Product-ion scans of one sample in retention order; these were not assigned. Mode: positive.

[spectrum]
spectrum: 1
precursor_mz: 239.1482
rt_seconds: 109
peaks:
- 90.065 / 82
- 119.086 / 100
- 133.087 / 86
- 137.103 / 64
- 149.008 / 50
- 160.085 / 48
- 178.110 / 52
- 179.071 / 50
- 224.144 / 90
- 237.065 / 62

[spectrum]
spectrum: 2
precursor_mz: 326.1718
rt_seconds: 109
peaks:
- 156.080 / 25
- 164.088 / 17
- 208.166 / 18
- 253.084 / 17
- 254.093 / 17
- 264.163 / 24
- 268.151 / 18
- 282.178 / 26
- 295.158 / 17
- 326.172 / 100

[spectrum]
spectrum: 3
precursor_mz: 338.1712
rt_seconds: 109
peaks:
- 99.041 / 17
- 120.055 / 16
- 159.091 / 18
- 181.084 / 22
- 185.069 / 17
- 262.139 / 16
- 265.154 / 76
- 266.155 / 17
- 321.151 / 23
- 338.169 / 100

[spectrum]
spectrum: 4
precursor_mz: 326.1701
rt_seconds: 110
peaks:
- 85.049 / 8
- 97.067 / 9
- 111.092 / 8
- 131.085 / 10
- 140.071 / 8
- 194.031 / 12
- 253.155 / 10
- 303.021 / 8
- 307.125 / 12
- 326.171 / 100

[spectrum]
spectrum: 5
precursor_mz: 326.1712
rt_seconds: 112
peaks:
- 120.079 / 12
- 156.077 / 16
- 166.095 / 12
- 173.057 / 12
- 177.062 / 14
- 213.105 / 13
- 239.071 / 13
- 264.170 / 13
- 309.142 / 15
- 326.171 / 100

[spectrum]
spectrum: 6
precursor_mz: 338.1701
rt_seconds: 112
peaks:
- 104.056 / 63
- 118.079 / 58
- 167.164 / 60
- 193.103 / 60
- 198.136 / 70
- 205.080 / 65
- 223.100 / 65
- 273.157 / 70
- 320.150 / 70
- 338.168 / 100

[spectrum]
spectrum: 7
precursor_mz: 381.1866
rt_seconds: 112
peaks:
- 107.047 / 35
- 165.057 / 36
- 183.101 / 52
- 206.088 / 31
- 221.093 / 67
- 223.094 / 100
- 223.119 / 30
- 263.023 / 35
- 307.059 / 33
- 326.174 / 33

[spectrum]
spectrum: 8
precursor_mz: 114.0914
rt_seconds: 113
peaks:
- 97.069 / 7
- 114.091 / 100

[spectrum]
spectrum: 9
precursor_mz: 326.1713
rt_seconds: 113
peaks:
- 95.061 / 24
- 110.072 / 13
- 114.080 / 14
- 131.085 / 12
- 140.069 / 12
- 152.096 / 24
- 183.099 / 12
- 190.131 / 14
- 267.173 / 15
- 326.171 / 100

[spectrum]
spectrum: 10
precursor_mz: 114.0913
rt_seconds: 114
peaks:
- 97.064 / 14
- 114.091 / 100

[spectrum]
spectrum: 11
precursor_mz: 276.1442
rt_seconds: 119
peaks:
- 116.035 / 28
- 131.069 / 25
- 159.092 / 52
- 162.039 / 100
- 184.077 / 36
- 185.079 / 36
- 188.069 / 60
- 202.087 / 67
- 230.135 / 33
- 276.142 / 63

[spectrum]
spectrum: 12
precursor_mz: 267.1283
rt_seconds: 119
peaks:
- 95.086 / 17
- 147.094 / 17
- 164.055 / 19
- 185.120 / 19
- 197.117 / 17
- 209.078 / 22
- 232.148 / 16
- 251.104 / 16
- 251.155 / 16
- 267.131 / 100

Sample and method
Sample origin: Homo sapiens
Instrument: maXis
Preparation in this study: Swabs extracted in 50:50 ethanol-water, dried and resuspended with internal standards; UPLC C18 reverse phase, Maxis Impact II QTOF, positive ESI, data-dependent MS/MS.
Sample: clinical group: healthy; time: Week 8; material: skin swab, lower back; method: reverse phase C18, positive ESI, Maxis Impact II
Project: Lululemon clothes study
